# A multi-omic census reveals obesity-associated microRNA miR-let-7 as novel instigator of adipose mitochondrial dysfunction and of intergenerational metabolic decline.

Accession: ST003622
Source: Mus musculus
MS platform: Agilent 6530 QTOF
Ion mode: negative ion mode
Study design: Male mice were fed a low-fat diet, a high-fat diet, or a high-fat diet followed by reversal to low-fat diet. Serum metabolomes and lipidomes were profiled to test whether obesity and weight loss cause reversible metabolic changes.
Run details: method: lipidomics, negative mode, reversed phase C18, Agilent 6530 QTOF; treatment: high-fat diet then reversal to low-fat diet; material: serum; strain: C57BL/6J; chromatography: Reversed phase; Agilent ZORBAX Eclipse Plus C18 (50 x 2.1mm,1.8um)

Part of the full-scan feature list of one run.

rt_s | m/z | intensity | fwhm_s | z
198 | 634.469 | 2.1e3 | 8 | 1
198 | 101.003 | 1.9e3 | 17 | -
198 | 311.168 | 1.5e3 | 4 | -
198 | 516.388 | 1.2e3 | 5 | -
198 | 437.269 | 1.8e3 | 4 | 1
198 | 849.535 | 1.3e3 | 5 | 1
199 | 544.384 | 2.2e3 | 5 | 1
199 | 277.189 | 1.5e3 | 5 | -
199 | 195.087 | 1.3e3 | 11 | -
200 | 731.473 | 1.7e3 | 5 | 1
200 | 155.001 | 1.6e3 | 7 | -
200 | 536.386 | 1.5e3 | 6 | -
200 | 338.236 | 1.2e3 | 10 | -
201 | 495.366 | 2.5e3 | 5 | -
201 | 790.563 | 2.4e3 | 5 | 1
201 | 607.422 | 3.0e3 | 5 | 1
201 | 464.013 | 1.1e3 | 7 | -
202 | 423.150 | 1.4e3 | 8 | -
202 | 283.035 | 1.2e3 | 3 | -
202 | 226.980 | 1.1e3 | 35 | -
202 | 642.436 | 2.1e3 | 5 | -
202 | 495.268 | 2.0e3 | 5 | -
202 | 433.251 | 1.2e3 | 12 | -
202 | 311.171 | 1.1e3 | 2 | -
203 | 351.249 | 3.1e3 | 11 | -
203 | 672.449 | 1.7e3 | 7 | 1
203 | 146.974 | 1.1e3 | 7 | -
203 | 499.177 | 2.2e3 | 4 | -
203 | 671.450 | 2.2e3 | 6 | -
203 | 171.099 | 1.3e3 | 4 | -
204 | 747.465 | 1.5e3 | 10 | 1
204 | 333.279 | 1.7e3 | 3 | -
204 | 291.006 | 1.7e3 | 4 | -
205 | 335.035 | 1.3e3 | 14 | -
205 | 454.118 | 1.2e3 | 8 | -
206 | 638.439 | 2.2e3 | 9 | 1
206 | 197.051 | 1.6e3 | 9 | -
206 | 305.228 | 1.5e3 | 5 | -
206 | 607.458 | 2.5e3 | 4 | -
206 | 614.444 | 1.5e3 | 7 | 1
206 | 311.169 | 1.2e3 | 11 | -
207 | 113.070 | 2.8e3 | 4 | -
207 | 471.269 | 1.7e3 | 6 | -
207 | 283.032 | 1.3e3 | 6 | -
207 | 423.141 | 1.3e3 | 9 | -
208 | 203.029 | 1.1e3 | 8 | -
209 | 155.001 | 1.7e3 | 4 | -
209 | 225.009 | 1.6e3 | 9 | -
209 | 430.156 | 1.2e3 | 40 | -
209 | 291.008 | 1.7e3 | 44 | -
210 | 687.458 | 2.0e3 | 11 | 1
210 | 664.456 | 1.3e3 | 5 | -
210 | 389.280 | 2.8e3 | 2 | -
210 | 130.944 | 1.6e3 | 77 | -
210 | 209.004 | 1.2e3 | 17 | -
211 | 401.136 | 1.2e3 | 4 | -
211 | 1370.779 | 2.7e3 | 5 | 1
211 | 791.021 | 1.1e3 | 14 | -
212 | 703.443 | 1.4e3 | 12 | -
212 | 703.003 | 1.2e3 | 24 | -
213 | 738.457 | 1.4e3 | 8 | -
213 | 377.266 | 2.2e3 | 7 | -
213 | 456.990 | 1.3e3 | 5 | -
214 | 659.431 | 1.7e3 | 13 | 1
214 | 639.409 | 1.6e3 | 4 | -
214 | 849.569 | 1.4e3 | 5 | 1
214 | 627.426 | 2.1e3 | 6 | -
214 | 374.993 | 1.8e3 | 42 | -
214 | 628.446 | 1.7e3 | 3 | -
214 | 401.131 | 1.1e3 | 2 | -
215 | 239.099 | 2.5e3 | 7 | -
216 | 283.036 | 1.4e3 | 7 | -
216 | 195.080 | 1.2e3 | 6 | -
216 | 609.437 | 1.9e3 | 6 | 1
216 | 373.010 | 1.7e3 | 35 | -
216 | 628.456 | 1.6e3 | 6 | -
217 | 291.010 | 1.6e3 | 4 | -
217 | 587.002 | 1.2e3 | 34 | -
217 | 700.478 | 3.1e3 | 8 | 1
217 | 340.127 | 1.2e3 | 3 | -
218 | 621.477 | 2.4e3 | 6 | 1
219 | 630.476 | 2.6e3 | 6 | 1
219 | 101.003 | 2.0e3 | 21 | -
219 | 113.071 | 3.0e3 | 6 | -
219 | 423.313 | 1.9e3 | 5 | -
219 | 358.281 | 1.3e3 | 6 | -
219 | 311.172 | 1.1e3 | 3 | -
221 | 171.096 | 1.2e3 | 4 | -
221 | 295.258 | 1.2e3 | 4 | -
221 | 317.284 | 1.1e3 | 4 | -
222 | 792.543 | 2.6e3 | 5 | 1
222 | 423.146 | 1.4e3 | 15 | -
222 | 905.626 | 1.3e3 | 4 | 1
222 | 118.970 | 1.1e3 | 8 | -
222 | 368.243 | 2.9e3 | 6 | -
222 | 677.432 | 2.1e3 | 6 | 1
222 | 277.185 | 1.9e3 | 33 | -
222 | 155.000 | 1.7e3 | 16 | -
222 | 401.134 | 1.4e3 | 19 | -
222 | 795.522 | 1.3e3 | 5 | 1
223 | 605.258 | 2.9e3 | 5 | 1
223 | 395.277 | 2.0e3 | 4 | -
223 | 305.215 | 1.9e3 | 6 | -
223 | 775.280 | 1.5e3 | 6 | 1
223 | 693.278 | 2.3e3 | 6 | 1
223 | 501.241 | 1.9e3 | 7 | 1
223 | 425.283 | 1.6e3 | 6 | -
223 | 217.122 | 1.6e3 | 4 | -
223 | 769.266 | 1.5e3 | 6 | 1
223 | 1204.263 | 1.4e3 | 5 | 1
223 | 463.244 | 1.3e3 | 4 | -
223 | 209.006 | 1.2e3 | 3 | -
224 | 687.262 | 3.0e3 | 5 | 1
224 | 753.521 | 2.3e3 | 4 | -
224 | 381.237 | 2.1e3 | 6 | -
224 | 831.503 | 2.0e3 | 7 | 1
224 | 669.455 | 1.8e3 | 6 | 1
224 | 835.532 | 1.6e3 | 4 | 1
224 | 321.000 | 1.4e3 | 57 | -
224 | 851.266 | 1.4e3 | 5 | -
224 | 335.036 | 1.2e3 | 18 | -
224 | 113.072 | 2.7e3 | 3 | -
225 | 224.025 | 3.0e3 | 32 | -
225 | 351.250 | 1.7e3 | 8 | -
225 | 352.213 | 1.2e3 | 10 | -
225 | 172.031 | 1.2e3 | 6 | -
226 | 333.279 | 3.0e3 | 9 | 1
226 | 533.307 | 1.7e3 | 3 | -
226 | 179.057 | 1.5e3 | 15 | -
226 | 855.502 | 2.6e3 | 12 | -
226 | 794.553 | 1.5e3 | 3 | -
227 | 520.910 | 3.0e3 | 4 | -
227 | 792.858 | 2.7e3 | 2 | -
227 | 656.883 | 2.2e3 | 2 | -
227 | 384.935 | 1.6e3 | 8 | -
227 | 225.010 | 1.6e3 | 2 | -
227 | 583.397 | 1.5e3 | 6 | 1
227 | 848.533 | 1.4e3 | 6 | 1
227 | 388.029 | 1.3e3 | 41 | -
227 | 1064.812 | 1.3e3 | 4 | -
227 | 1647.988 | 2.9e3 | 4 | 1
227 | 233.029 | 2.4e3 | 15 | -
227 | 283.037 | 1.6e3 | 9 | -
227 | 965.999 | 1.4e3 | 5 | -
227 | 1340.987 | 1.1e3 | 3 | -
228 | 856.510 | 1.7e3 | 12 | -
228 | 195.082 | 1.3e3 | 8 | -
228 | 778.516 | 2.0e3 | 5 | -
228 | 227.128 | 1.6e3 | 5 | -
228 | 727.510 | 1.4e3 | 4 | 1
229 | 792.577 | 2.0e3 | 4 | 1
229 | 389.294 | 2.3e3 | 14 | -
230 | 217.122 | 1.8e3 | 18 | -
230 | 285.178 | 1.1e3 | 17 | -
230 | 730.558 | 1.2e3 | 3 | -
231 | 752.473 | 1.5e3 | 6 | -
231 | 673.447 | 1.3e3 | 8 | 1
231 | 467.276 | 1.1e3 | 5 | -
231 | 285.183 | 1.1e3 | 3 | -
232 | 555.290 | 2.1e3 | 5 | 1
233 | 474.287 | 1.6e3 | 5 | -
233 | 637.291 | 1.1e3 | 6 | -
234 | 983.003 | 1.3e3 | 4 | -
234 | 300.009 | 1.4e3 | 86 | -
234 | 657.361 | 1.3e3 | 7 | -
235 | 714.501 | 2.2e3 | 5 | 1
235 | 606.364 | 1.6e3 | 5 | -
235 | 685.395 | 1.3e3 | 5 | -
235 | 865.503 | 1.1e3 | 8 | -
236 | 709.019 | 1.8e3 | 78 | -
236 | 209.002 | 1.1e3 | 6 | -
236 | 627.017 | 2.6e3 | 79 | -
237 | 359.295 | 2.3e3 | 5 | -
237 | 762.508 | 1.9e3 | 7 | 1
237 | 633.034 | 1.7e3 | 49 | 1
237 | 217.161 | 1.2e3 | 10 | -
237 | 738.508 | 2.4e3 | 10 | 1
237 | 456.995 | 1.5e3 | 52 | -
237 | 621.000 | 1.4e3 | 78 | -
238 | 113.071 | 2.9e3 | 5 | -
238 | 155.002 | 1.6e3 | 10 | -
238 | 456.999 | 1.4e3 | 4 | -
238 | 703.004 | 1.3e3 | 22 | -
238 | 545.014 | 3.3e3 | 80 | 1
238 | 874.588 | 3.0e3 | 5 | 1
238 | 388.034 | 1.2e3 | 6 | -
238 | 375.181 | 1.1e3 | 7 | -
239 | 358.996 | 1.5e3 | 113 | -
239 | 285.181 | 1.3e3 | 10 | -
239 | 158.938 | 1.2e3 | 19 | -
240 | 226.980 | 1.4e3 | 10 | -
240 | 901.544 | 1.9e3 | 7 | 1
240 | 253.030 | 1.3e3 | 6 | -
240 | 195.086 | 1.2e3 | 9 | -
241 | 616.479 | 1.5e3 | 11 | -
241 | 401.133 | 1.3e3 | 5 | -
241 | 101.004 | 1.7e3 | 5 | -
242 | 655.422 | 2.0e3 | 7 | -
242 | 359.001 | 1.2e3 | 12 | -
242 | 159.076 | 1.1e3 | 5 | -
242 | 715.035 | 1.2e3 | 51 | -
243 | 223.140 | 1.4e3 | 6 | -
243 | 335.039 | 1.4e3 | 3 | -
243 | 388.028 | 1.1e3 | 9 | -
243 | 171.098 | 1.1e3 | 4 | -
243 | 101.000 | 1.9e3 | 29 | -
243 | 337.230 | 1.8e3 | 7 | -
244 | 761.555 | 2.7e3 | 6 | 1
244 | 740.520 | 2.1e3 | 9 | -
244 | 269.092 | 1.1e3 | 2 | -
244 | 1036.996 | 1.1e3 | 48 | -
244 | 666.469 | 2.7e3 | 7 | 1
244 | 1079.525 | 1.3e3 | 6 | 1
245 | 1081.697 | 1.5e3 | 7 | 1
245 | 703.008 | 1.2e3 | 3 | -
245 | 997.522 | 2.0e3 | 5 | 1
245 | 834.749 | 1.8e3 | 5 | -
245 | 340.122 | 1.5e3 | 6 | -
245 | 403.118 | 1.2e3 | 16 | -
246 | 788.523 | 2.3e3 | 9 | 1
246 | 155.001 | 1.5e3 | 5 | -
246 | 285.181 | 1.4e3 | 19 | -
246 | 335.294 | 3.1e3 | 5 | -
246 | 377.092 | 1.2e3 | 12 | -
247 | 160.975 | 1.4e3 | 74 | -
247 | 171.097 | 1.2e3 | 4 | -
247 | 239.095 | 3.2e3 | 33 | -
247 | 423.328 | 2.5e3 | 6 | -
247 | 335.032 | 1.3e3 | 7 | -
247 | 666.990 | 1.1e3 | 17 | -
247 | 381.227 | 1.1e3 | 3 | -
248 | 423.325 | 2.7e3 | 6 | 1
248 | 1119.494 | 2.1e3 | 6 | 1
248 | 337.226 | 1.9e3 | 13 | -
248 | 1185.530 | 1.8e3 | 6 | 1
248 | 686.518 | 1.7e3 | 7 | -
248 | 963.526 | 1.5e3 | 7 | 1
248 | 1201.497 | 1.2e3 | 7 | 1
248 | 490.283 | 1.1e3 | 16 | -
248 | 1103.527 | 3.2e3 | 6 | 1
248 | 1037.490 | 2.8e3 | 5 | 1
248 | 1015.507 | 1.9e3 | 6 | -
248 | 401.135 | 1.7e3 | 14 | -
248 | 894.578 | 1.7e3 | 5 | 1
248 | 319.230 | 1.4e3 | 21 | -
249 | 918.612 | 3.0e3 | 4 | 1
249 | 397.331 | 2.1e3 | 34 | -
249 | 1225.742 | 2.0e3 | 6 | 1
249 | 475.210 | 1.8e3 | 40 | -
249 | 288.014 | 1.1e3 | 3 | -
250 | 684.484 | 2.1e3 | 5 | -
250 | 294.178 | 1.3e3 | 10 | -
251 | 718.545 | 1.4e3 | 5 | -
251 | 269.090 | 1.3e3 | 6 | -
251 | 685.503 | 1.3e3 | 4 | -
251 | 795.520 | 1.1e3 | 15 | 1
251 | 819.523 | 1.2e3 | 12 | 1
251 | 917.546 | 1.2e3 | 8 | -
252 | 223.140 | 1.5e3 | 12 | -
252 | 226.979 | 1.3e3 | 16 | -
252 | 1005.579 | 1.2e3 | 3 | 1
252 | 1023.536 | 1.6e3 | 15 | -
252 | 160.061 | 1.4e3 | 11 | -
252 | 158.938 | 1.2e3 | 15 | -
252 | 482.151 | 1.2e3 | 29 | -
252 | 762.562 | 1.1e3 | 5 | -
253 | 323.294 | 1.4e3 | 7 | -
253 | 283.035 | 1.4e3 | 13 | -
253 | 462.367 | 1.3e3 | 7 | -
253 | 950.613 | 1.7e3 | 7 | 1
253 | 813.537 | 1.2e3 | 5 | 1
253 | 999.582 | 1.2e3 | 6 | 1
254 | 269.087 | 1.6e3 | 11 | -
254 | 1105.537 | 1.3e3 | 11 | -
254 | 171.096 | 1.2e3 | 3 | -
254 | 461.363 | 2.4e3 | 7 | -
254 | 809.516 | 1.2e3 | 6 | 1
254 | 221.011 | 1.2e3 | 15 | -
254 | 977.645 | 1.1e3 | 6 | -
255 | 269.245 | 1.8e3 | 3 | -
255 | 1003.616 | 1.6e3 | 8 | 1
255 | 325.183 | 1.3e3 | 17 | -
255 | 203.101 | 1.1e3 | 5 | -
256 | 311.170 | 1.9e3 | 32 | -
256 | 1145.509 | 1.4e3 | 7 | 1
256 | 1041.523 | 1.4e3 | 8 | 1
256 | 403.122 | 1.2e3 | 28 | -
256 | 378.101 | 1.1e3 | 16 | -
256 | 1129.541 | 2.4e3 | 7 | 1
256 | 1211.544 | 1.3e3 | 6 | -
257 | 291.198 | 2.3e3 | 41 | -
257 | 441.254 | 1.6e3 | 25 | -
257 | 1063.507 | 1.4e3 | 8 | 1
257 | 288.021 | 1.1e3 | 9 | -
257 | 1047.547 | 3.1e3 | 7 | -
257 | 423.146 | 1.7e3 | 46 | -
257 | 203.030 | 1.2e3 | 17 | -
257 | 134.046 | 1.1e3 | 23 | -
258 | 422.137 | 2.5e3 | 38 | -
258 | 466.310 | 2.4e3 | 14 | -
258 | 613.481 | 1.7e3 | 7 | -
258 | 441.258 | 1.4e3 | 6 | -
258 | 762.534 | 1.2e3 | 6 | -
258 | 234.975 | 1.2e3 | 7 | -
258 | 283.032 | 1.7e3 | 15 | -
258 | 829.566 | 1.2e3 | 6 | -
258 | 467.307 | 1.2e3 | 17 | -
259 | 239.098 | 3.2e3 | 7 | -
259 | 495.366 | 1.7e3 | 5 | -
259 | 779.586 | 1.4e3 | 7 | 1
259 | 712.533 | 1.3e3 | 9 | 1
259 | 769.503 | 1.2e3 | 5 | -
259 | 113.072 | 3.0e3 | 4 | -
259 | 1063.686 | 2.1e3 | 7 | 1
260 | 777.575 | 2.9e3 | 5 | 1
260 | 219.006 | 1.2e3 | 9 | -
260 | 499.171 | 3.1e3 | 72 | -
260 | 101.019 | 1.3e3 | 11 | -
260 | 388.029 | 1.3e3 | 15 | -
260 | 146.973 | 1.1e3 | 12 | -
261 | 401.138 | 1.6e3 | 3 | -
261 | 778.577 | 1.3e3 | 5 | -
261 | 234.977 | 1.1e3 | 7 | -
262 | 224.026 | 2.6e3 | 18 | -
262 | 269.086 | 1.3e3 | 5 | -
262 | 482.151 | 1.3e3 | 14 | -
263 | 155.001 | 1.8e3 | 26 | -
264 | 917.536 | 2.1e3 | 6 | -
264 | 953.539 | 1.5e3 | 7 | 1
264 | 283.037 | 1.4e3 | 5 | -
264 | 703.003 | 1.3e3 | 28 | -
265 | 151.001 | 1.5e3 | 5 | -
265 | 219.004 | 1.4e3 | 10 | -
265 | 867.541 | 1.4e3 | 6 | 1
265 | 742.535 | 1.6e3 | 13 | 1
265 | 767.532 | 1.4e3 | 15 | -
265 | 895.539 | 1.2e3 | 7 | -
266 | 158.938 | 1.1e3 | 2 | -
266 | 791.019 | 1.1e3 | 47 | -
268 | 393.296 | 2.6e3 | 6 | -
268 | 771.527 | 2.4e3 | 8 | -
268 | 791.546 | 1.2e3 | 9 | -
268 | 795.554 | 2.8e3 | 6 | 1
268 | 422.136 | 2.2e3 | 8 | -
268 | 461.362 | 2.0e3 | 6 | -
268 | 791.538 | 1.1e3 | 4 | -
269 | 874.580 | 2.1e3 | 4 | 1
269 | 538.998 | 1.5e3 | 82 | -
269 | 234.975 | 1.1e3 | 5 | -
270 | 397.222 | 1.4e3 | 5 | -
270 | 792.553 | 1.1e3 | 6 | -
270 | 551.031 | 2.7e3 | 18 | -
270 | 197.052 | 1.5e3 | 7 | -
270 | 388.028 | 1.4e3 | 11 | -
270 | 454.122 | 1.4e3 | 5 | -
271 | 913.583 | 2.1e3 | 5 | -
271 | 337.230 | 1.9e3 | 21 | -
271 | 456.996 | 1.6e3 | 23 | -
271 | 195.082 | 1.4e3 | 7 | -
271 | 388.032 | 1.3e3 | 6 | -
271 | 203.030 | 1.2e3 | 13 | -
271 | 952.557 | 1.2e3 | 6 | -
272 | 870.550 | 2.5e3 | 6 | -
272 | 101.002 | 2.2e3 | 14 | -
272 | 373.011 | 2.0e3 | 19 | -
272 | 217.123 | 1.8e3 | 10 | -
272 | 335.034 | 1.6e3 | 28 | -
272 | 226.978 | 1.3e3 | 5 | -
272 | 373.009 | 2.0e3 | 7 | -
272 | 415.305 | 1.6e3 | 95 | -
272 | 233.029 | 1.6e3 | 13 | -
272 | 914.586 | 1.4e3 | 6 | 1
272 | 155.028 | 1.3e3 | 6 | -
272 | 869.551 | 1.1e3 | 8 | -
273 | 897.550 | 2.9e3 | 8 | 1
273 | 291.008 | 2.7e3 | 27 | -
273 | 352.213 | 1.5e3 | 40 | -
273 | 224.025 | 2.7e3 | 13 | -
273 | 225.009 | 1.9e3 | 5 | -
273 | 195.086 | 1.5e3 | 7 | -
273 | 431.174 | 1.2e3 | 4 | -
273 | 756.560 | 1.2e3 | 9 | 1
274 | 209.003 | 1.9e3 | 7 | -
274 | 919.567 | 2.6e3 | 5 | -
274 | 419.312 | 2.4e3 | 6 | -
274 | 179.056 | 2.2e3 | 42 | -
274 | 475.212 | 1.6e3 | 11 | -
274 | 1089.594 | 1.4e3 | 5 | 1
274 | 285.181 | 1.3e3 | 16 | -
274 | 221.008 | 1.2e3 | 4 | -
274 | 234.980 | 1.2e3 | 4 | -
275 | 1007.591 | 2.3e3 | 5 | 1
275 | 181.071 | 2.1e3 | 20 | -
275 | 725.930 | 1.7e3 | 3 | 2
275 | 1083.575 | 1.6e3 | 6 | 1
275 | 423.142 | 1.5e3 | 10 | -
275 | 283.036 | 1.3e3 | 4 | -
275 | 335.219 | 1.2e3 | 29 | -
275 | 482.150 | 1.1e3 | 7 | -
275 | 89.024 | 3.3e3 | 37 | -
